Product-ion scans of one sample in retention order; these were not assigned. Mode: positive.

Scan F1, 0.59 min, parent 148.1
55.9 52
130.0 100
148.0 43

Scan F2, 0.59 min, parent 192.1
55.9 100
56.9 88
77.0 44
100.9 50

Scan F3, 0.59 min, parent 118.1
55.9 100
56.9 34
57.9 24
58.0 71
59.0 16
59.9 19
71.9 25
72.0 8
72.9 99
76.9 11
89.9 26
118.0 24

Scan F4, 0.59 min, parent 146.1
55.9 94
56.9 60
59.9 67
71.9 26
72.7 13
72.9 100
86.9 7
89.9 5
91.0 29
100.9 43

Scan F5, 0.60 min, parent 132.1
51.0 10
55.9 36
71.9 20
72.9 100
73.9 29

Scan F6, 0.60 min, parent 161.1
54.9 36
55.9 36
56.9 36
56.9 9
57.9 28
57.9 18
72.9 31
72.9 15
73.9 41
74.9 42
84.9 100

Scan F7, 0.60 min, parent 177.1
55.9 73
56.9 25
71.9 44
72.9 100
74.1 4
89.9 32
96.9 19
100.9 14
100.9 7
117.9 25

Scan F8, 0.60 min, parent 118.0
55.9 54
57.9 8
58.0 100
58.9 37
59.0 23
59.9 10
71.9 30
72.0 12
72.9 98
100.9 11
118.0 40

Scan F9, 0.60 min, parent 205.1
55.9 37
56.9 12
72.9 85
72.9 14
89.9 63
96.9 24
100.9 33
130.9 57
145.9 100

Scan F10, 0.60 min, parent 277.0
129.8 68
217.7 100

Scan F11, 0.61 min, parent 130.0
55.9 23
56.0 23
70.9 7
70.9 7
77.0 34
84.0 100
84.0 21
84.0 32

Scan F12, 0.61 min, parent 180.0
79.0 24
84.9 100

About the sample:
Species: Homo sapiens
Mass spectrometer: ABI Sciex 5600 TripleTOF
Preparation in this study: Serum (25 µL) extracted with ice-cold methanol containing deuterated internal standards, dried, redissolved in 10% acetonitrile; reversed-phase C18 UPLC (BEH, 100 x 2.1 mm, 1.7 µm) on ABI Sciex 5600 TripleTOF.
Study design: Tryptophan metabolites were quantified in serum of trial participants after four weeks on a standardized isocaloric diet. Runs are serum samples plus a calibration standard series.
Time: 4 weeks on diet
Method: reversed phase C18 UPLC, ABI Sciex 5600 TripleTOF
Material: serum
Treatment: standardized isocaloric diet
Data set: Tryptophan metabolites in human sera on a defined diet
